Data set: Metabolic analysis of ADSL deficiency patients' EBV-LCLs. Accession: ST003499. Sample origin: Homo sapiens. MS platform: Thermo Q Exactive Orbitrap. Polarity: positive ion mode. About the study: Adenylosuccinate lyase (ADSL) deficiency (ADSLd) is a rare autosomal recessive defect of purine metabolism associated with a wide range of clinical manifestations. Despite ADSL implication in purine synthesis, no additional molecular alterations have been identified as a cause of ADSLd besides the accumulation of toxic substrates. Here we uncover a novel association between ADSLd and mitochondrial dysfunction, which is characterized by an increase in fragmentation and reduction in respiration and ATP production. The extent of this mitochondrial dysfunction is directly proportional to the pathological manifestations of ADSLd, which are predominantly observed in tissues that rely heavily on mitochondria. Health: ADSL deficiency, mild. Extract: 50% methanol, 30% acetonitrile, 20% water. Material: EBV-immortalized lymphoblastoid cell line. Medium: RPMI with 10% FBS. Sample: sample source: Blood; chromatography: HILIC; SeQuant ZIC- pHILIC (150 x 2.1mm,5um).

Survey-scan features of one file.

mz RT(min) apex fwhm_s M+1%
205.118 10.59 1.3e5 33 -
216.123 10.59 1.2e5 6 -
201.160 10.59 1.2e5 18 -
304.162 10.59 1.2e5 6 -
155.081 10.59 9.4e4 38 -
104.081 10.59 7.5e4 13 -
352.055 10.61 8.6e5 19 -
101.060 10.61 5.1e5 13 -
137.065 10.61 1.6e5 14 -
105.954 10.61 1.0e5 33 -
537.166 10.61 9.3e4 27 -
637.157 10.64 4.4e5 9 -
162.022 10.64 2.2e5 10 -
560.161 10.64 2.1e5 13 -
295.096 10.64 2.0e5 10 -
257.149 10.64 1.9e5 46 -
389.178 10.64 1.9e5 8 -
219.097 10.64 1.8e5 10 -
228.123 10.64 1.6e5 6 -
242.063 10.64 1.5e5 8 -
354.285 10.64 1.4e5 8 -
151.032 10.64 1.4e5 23 -
114.066 10.64 1.3e5 43 -
231.134 10.64 1.1e5 23 -
212.085 10.66 8.4e5 37 -
100.076 10.66 5.5e5 48 -
615.175 10.66 3.9e5 9 -
235.634 10.66 3.0e5 14 -
329.174 10.66 2.6e5 10 -
176.092 10.66 2.5e5 19 -
382.200 10.66 2.5e5 9 -
332.185 10.66 2.4e5 413 -
212.179 10.66 2.3e5 22 -
252.048 10.66 2.1e5 30 -
306.075 10.66 2.1e5 10 -
681.120 10.66 1.9e5 10 -
291.065 10.66 1.8e5 6 -
247.129 10.66 1.3e5 14 -
130.123 10.66 1.3e5 7 -
106.050 10.68 7.4e5 10 -
346.047 10.68 4.6e5 11 -
233.059 10.68 4.5e5 11 28
400.244 10.68 3.2e5 47 -
212.109 10.68 2.5e5 23 -
659.138 10.68 2.4e5 10 -
76.021 10.68 2.1e5 8 -
258.110 10.68 2.0e5 13 -
198.124 10.68 2.0e5 39 -
143.118 10.68 2.0e5 27 -
358.164 10.68 1.9e5 15 -
365.105 10.68 1.9e5 6 -
77.022 10.68 1.8e5 10 -
245.059 10.68 1.7e5 16 -
170.129 10.68 1.5e5 24 -
240.170 10.68 1.2e5 18 -
329.015 10.68 8.0e4 13 -
213.094 10.70 5.8e5 37 -
99.055 10.70 3.9e5 122 -
117.066 10.70 2.0e5 24 -
212.078 10.70 1.8e5 20 -
401.195 10.70 1.6e5 16 -
227.034 10.70 1.5e5 11 -
361.172 10.70 1.4e5 9 -
148.036 10.70 1.4e5 11 -
226.038 10.70 1.2e5 6 -
203.103 10.70 1.2e5 33 -
148.068 10.72 5.8e5 11 -
131.034 10.72 5.4e5 10 -
148.111 10.72 4.6e5 9 -
189.087 10.72 3.8e5 11 -
191.111 10.72 3.3e5 50 -
148.009 10.72 2.2e5 16 -
170.117 10.72 1.6e5 27 -
114.055 10.72 1.4e5 24 -
149.058 10.74 8.7e5 10 -
252.144 10.74 6.3e5 59 -
428.037 10.74 3.9e5 11 -
339.077 10.74 3.1e5 11 -
131.047 10.74 2.1e5 8 -
247.094 10.74 1.8e5 21 -
317.095 10.74 1.7e5 6 -
73.790 10.74 1.7e5 13 -
468.389 10.74 1.6e5 43 -
73.789 10.74 1.6e5 13 -
271.166 10.74 1.5e5 35 -
110.060 10.74 1.3e5 43 -
193.028 10.74 8.6e4 10 -
353.058 10.74 7.8e4 18 -
190.071 10.76 7.1e5 10 -
74.096 10.76 6.5e5 56 -
542.068 10.76 5.3e5 14 45
170.042 10.76 3.8e5 11 -
172.060 10.76 3.8e5 11 -
145.986 10.76 3.7e5 51 -
252.108 10.76 3.1e5 10 -
85.048 10.76 2.1e5 6 -
167.082 10.76 1.8e5 19 -
499.108 10.76 1.5e5 11 -
251.175 10.76 1.4e5 33 -
855.132 10.76 1.3e5 5 -
144.979 10.76 9.2e4 9 -
175.071 10.78 3.6e5 9 -
168.069 10.78 1.5e5 13 -
204.123 10.78 1.2e5 46 -
89.071 10.78 1.1e5 21 -
364.342 10.78 1.1e5 15 -
686.098 10.80 5.4e5 13 26
423.183 10.80 4.9e5 18 -
244.166 10.80 4.7e5 14 -
194.118 10.80 3.6e5 37 -
98.984 10.80 3.3e5 14 -
212.128 10.80 3.3e5 23 -
329.149 10.80 3.2e5 10 -
383.041 10.80 2.8e5 8 -
212.066 10.80 1.5e5 16 -
103.087 10.80 1.5e5 24 -
246.133 10.80 1.4e5 18 -
268.061 10.80 1.2e5 10 -
227.114 10.82 4.9e5 11 -
361.059 10.82 4.5e5 11 -
473.119 10.82 2.6e5 10 -
238.045 10.82 2.4e5 10 -
130.159 10.82 1.9e5 21 -
216.123 10.82 1.6e5 23 -
203.114 10.82 1.5e5 9 -
212.072 10.82 1.5e5 10 -
708.079 10.82 1.2e5 10 -
233.077 10.82 1.1e5 9 -
261.145 10.82 1.1e5 15 -
185.092 10.82 1.1e5 16 -
162.984 10.82 1.0e5 16 -
290.161 10.82 7.7e4 21 -
272.172 10.85 5.5e5 14 -
200.165 10.85 2.8e5 23 -
104.073 10.85 1.4e5 10 -
175.108 10.85 1.3e5 8 -
399.144 10.85 1.1e5 6 -
200.128 10.85 1.1e5 19 -
179.107 10.85 9.3e4 16 -
268.154 10.85 8.6e4 11 -
168.102 10.85 8.3e4 10 -
214.006 10.87 3.3e5 10 -
162.112 10.87 1.1e5 21 -
158.173 10.87 1.0e5 14 -
237.170 10.87 8.5e4 13 -
261.121 10.89 3.4e5 38 -
193.095 10.89 2.8e5 13 -
253.999 10.89 2.1e5 6 -
146.081 10.89 1.8e5 16 -
112.051 10.89 1.5e5 24 -
215.125 10.89 1.2e5 18 -
244.118 10.89 1.2e5 42 -
358.050 10.89 1.0e5 13 -
232.118 10.89 1.0e5 26 -
198.185 10.89 9.2e4 11 -
206.102 10.89 8.3e4 25 -
208.128 10.89 8.1e4 13 -
188.055 10.89 7.5e4 6 -
98.060 10.89 7.3e4 14 -
283.175 10.89 7.2e4 15 -
134.045 10.91 5.1e5 4 -
135.102 10.91 1.9e5 38 -
139.050 10.91 1.6e5 10 -
298.097 10.91 1.5e5 26 -
234.065 10.91 1.4e5 13 -
180.102 10.91 1.3e5 10 -
154.086 10.91 1.0e5 13 -
342.202 10.91 1.0e5 15 -
335.157 10.91 1.0e5 13 -
250.988 10.91 9.1e4 9 -
348.029 10.91 8.3e4 10 -
275.258 10.91 8.3e4 10 -
264.159 10.91 8.2e4 42 -
237.196 10.91 7.6e4 6 -
118.082 10.91 7.6e4 10 -
242.158 10.91 7.5e4 11 -
140.070 10.91 7.1e4 10 -
128.954 10.93 8.1e5 11 -
145.097 10.93 2.9e5 51 -
195.032 10.93 1.7e5 9 -
168.946 10.93 1.5e5 8 -
234.918 10.93 1.2e5 10 -
202.922 10.93 1.1e5 8 -
270.181 10.93 1.1e5 10 -
183.102 10.93 1.0e5 25 -
107.070 10.93 1.0e5 23 -
225.123 10.93 9.6e4 9 -
72.081 10.93 8.7e4 19 -
227.139 10.93 8.4e4 25 -
131.118 10.93 8.3e4 8 -
140.021 10.93 7.8e4 13 -
100.112 10.95 2.7e5 19 -
105.042 10.95 2.7e5 21 -
256.175 10.95 1.2e5 15 -
222.170 10.95 1.1e5 10 -
174.076 10.95 1.0e5 11 -
157.028 10.95 1.0e5 46 -
218.102 10.95 1.0e5 26 -
226.068 10.95 9.9e4 15 -
173.081 10.95 9.7e4 25 -
432.068 10.95 8.1e4 16 -
158.118 10.95 8.0e4 11 -
267.159 10.95 7.9e4 8 -
112.076 10.95 7.6e4 19 -
231.134 10.95 7.4e4 11 -
115.075 10.95 7.2e4 18 -
405.199 10.97 2.9e5 15 -
145.134 10.97 2.1e5 14 -
239.983 10.97 1.9e5 6 -
111.044 10.97 1.4e5 13 -
152.071 10.97 1.3e5 24 -
160.181 10.97 1.3e5 14 -
174.113 10.97 1.2e5 19 -
205.108 10.97 1.2e5 14 -
167.107 10.97 1.2e5 34 -
210.170 10.97 1.1e5 6 -
137.984 10.97 1.1e5 15 -
123.092 10.97 1.1e5 6 -
430.071 10.97 1.1e5 15 -
333.177 10.97 1.0e5 8 -
179.128 10.97 9.9e4 13 -
125.084 10.97 9.1e4 39 -
172.133 10.97 9.0e4 43 -
360.047 10.97 8.5e4 6 -
209.069 10.97 7.7e4 8 -
187.999 10.97 7.3e4 9 -
252.159 10.97 7.2e4 10 -
199.990 10.99 3.4e5 11 -
190.098 10.99 2.0e5 19 -
219.097 10.99 1.4e5 6 -
212.013 10.99 1.3e5 8 -
191.128 10.99 1.2e5 13 -
236.081 10.99 1.1e5 14 -
74.060 10.99 1.1e5 20 -
134.081 10.99 1.1e5 15 -
164.092 10.99 1.0e5 6 -
295.166 10.99 1.0e5 14 -
512.416 10.99 9.8e4 13 -
142.123 10.99 9.8e4 21 -
182.081 10.99 9.0e4 16 -
226.107 10.99 8.3e4 11 -
240.159 10.99 7.3e4 8 -
126.055 11.01 3.1e5 8 -
127.050 11.01 2.4e5 18 -
355.010 11.01 2.0e5 6 -
288.225 11.01 1.6e5 20 -
144.066 11.01 1.6e5 11 -
232.040 11.01 1.2e5 5 -
218.110 11.01 1.2e5 8 -
168.066 11.01 8.6e4 15 -
254.044 11.01 8.3e4 6 -
125.090 11.04 4.6e5 151 -
198.085 11.04 4.0e5 13 -
120.102 11.04 3.9e5 9 -
333.028 11.04 3.0e5 8 -
157.061 11.04 1.5e5 8 -
190.050 11.04 1.0e5 39 -
306.181 11.04 8.6e4 19 -
116.034 11.06 2.8e5 8 -
74.024 11.06 1.6e5 9 -
397.156 11.06 1.6e5 12 -
88.039 11.08 5.3e5 10 -
162.076 11.08 4.9e5 10 -
361.075 11.08 4.9e5 9 -
332.006 11.08 1.9e5 44 -
473.138 11.10 4.4e5 12 -
531.136 11.10 2.4e5 11 -
172.097 11.10 2.3e5 25 -
183.468 11.10 2.1e5 12 -
149.117 11.10 2.0e5 7 -
176.056 11.10 2.0e5 6 -
513.139 11.10 1.9e5 12 -
339.092 11.10 1.8e5 5 -
320.243 11.10 1.7e5 48 -
122.096 11.12 3.1e5 52 -
383.057 11.12 2.3e5 7 -
247.082 11.12 1.1e5 16 -
71.072 11.12 1.1e5 11 -
449.088 11.14 7.3e5 9 -
311.599 11.14 4.4e5 11 -
403.132 11.14 3.8e5 10 -
377.150 11.14 3.8e5 10 -
550.205 11.14 2.9e5 6 -
572.187 11.14 2.6e5 5 -
428.179 11.14 1.5e5 5 -
91.979 11.14 7.5e4 21 -
600.209 11.16 8.6e5 9 -
339.108 11.16 3.7e5 10 -
606.248 11.16 3.5e5 9 -
308.579 11.16 2.8e5 9 -
98.983 11.16 2.6e5 9 -
119.118 11.16 1.3e5 11 -
263.049 11.18 6.7e5 16 -
297.588 11.18 3.5e5 10 -
433.117 11.18 3.4e5 12 -
319.570 11.18 2.7e5 9 -
86.095 11.18 2.6e5 9 -
340.028 11.18 2.6e5 15 -
281.057 11.18 1.3e5 11 -
80.973 11.18 1.3e5 10 -
98.984 11.20 8.5e5 16 -
656.252 11.20 8.4e5 11 27
222.029 11.20 8.0e5 14 -
166.026 11.20 4.0e5 14 -
411.103 11.20 3.2e5 7 -
399.132 11.20 2.5e5 11 -
300.202 11.20 2.5e5 10 -
141.066 11.20 2.2e5 20 -
433.085 11.20 1.0e5 6 -
495.120 11.22 6.1e5 12 19
140.011 11.22 4.6e5 29 -
270.148 11.22 4.6e5 23 -
212.106 11.22 4.2e5 43 -
160.097 11.22 4.1e5 219 -
187.081 11.22 3.8e5 16 -
461.138 11.22 2.7e5 11 -
242.126 11.22 1.9e5 15 -
382.201 11.22 8.5e4 9 -
325.610 11.24 3.4e5 9 -
128.071 11.24 3.3e5 5 -
146.092 11.24 2.7e5 33 -
431.154 11.24 2.1e5 9 -
306.075 11.24 8.8e4 6 -
424.363 11.26 1.9e5 6 -
130.123 11.26 1.4e5 14 -
268.030 11.29 4.6e5 10 -
427.154 11.29 2.4e5 15 -
339.621 11.29 2.3e5 13 -
134.081 11.29 1.7e5 11 -
212.011 11.29 1.3e5 9 -
576.193 11.31 3.8e5 9 29
184.043 11.31 2.2e5 8 -
334.001 11.31 2.2e5 13 -
212.063 11.31 2.2e5 13 -
208.108 11.31 1.3e5 122 -
186.053 11.31 1.2e5 6 -
192.032 11.33 7.4e5 13 -
360.150 11.33 2.0e5 13 -
146.027 11.33 1.9e5 11 -
139.050 11.33 1.8e5 10 -
468.389 11.33 1.4e5 8 -
171.076 11.33 1.3e5 16 -
559.158 11.33 1.2e5 16 -
205.108 11.33 1.1e5 20 -
400.244 11.35 3.4e5 400 13
365.105 11.35 3.0e5 11 -
336.140 11.35 1.8e5 9 -
245.150 11.35 1.8e5 56 -
333.169 11.35 1.7e5 19 -
190.098 11.35 1.6e5 182 -
168.123 11.35 1.4e5 15 -
235.154 11.35 1.2e5 14 -
123.092 11.35 1.1e5 83 -
306.181 11.35 8.9e4 20 -
302.005 11.37 1.4e5 13 -
272.150 11.37 1.3e5 210 -
166.086 11.37 1.2e5 40 -
162.112 11.37 1.1e5 111 -
343.122 11.37 1.0e5 8 -
537.164 11.37 8.9e4 9 -
237.076 11.37 7.1e4 6 -
295.166 11.39 1.2e5 70 -
201.160 11.39 9.0e4 14 -
286.201 11.39 8.2e4 14 -
226.180 11.39 8.2e4 14 -
231.097 11.41 6.5e5 11 -
117.066 11.41 1.4e5 68 -
198.124 11.41 1.2e5 49 -
256.059 11.41 1.1e5 16 -
117.091 11.41 1.0e5 25 -
212.077 11.41 1.0e5 6 -
140.021 11.41 9.6e4 21 -
133.061 11.41 9.4e4 10 -
373.994 11.41 8.6e4 11 -
137.984 11.43 2.1e5 47 -
144.927 11.43 1.7e5 24 -
113.071 11.43 1.1e5 19 -
196.097 11.43 1.0e5 11 -
275.258 11.43 9.4e4 110 -
155.054 11.43 7.6e4 16 -
237.911 11.43 7.4e4 14 -
205.082 11.45 8.7e4 11 -
274.910 11.48 1.2e5 19 -
136.950 11.48 9.3e4 18 -
101.107 11.48 8.9e4 267 -
237.196 11.48 8.0e4 28 -
255.064 11.50 1.4e5 10 -
248.170 11.50 1.3e5 117 -
350.326 11.50 1.1e5 206 -
124.076 11.50 8.5e4 10 -
112.039 11.50 8.3e4 19 -
166.064 11.50 8.0e4 46 -
224.972 11.50 7.3e4 5 -
239.128 11.50 7.2e4 11 -
98.984 11.52 3.7e5 9 -
184.980 11.52 1.0e5 9 -
212.179 11.52 8.2e4 15 -
182.081 11.52 8.1e4 23 -
122.081 11.54 8.1e5 49 -
489.115 11.54 6.9e5 10 13
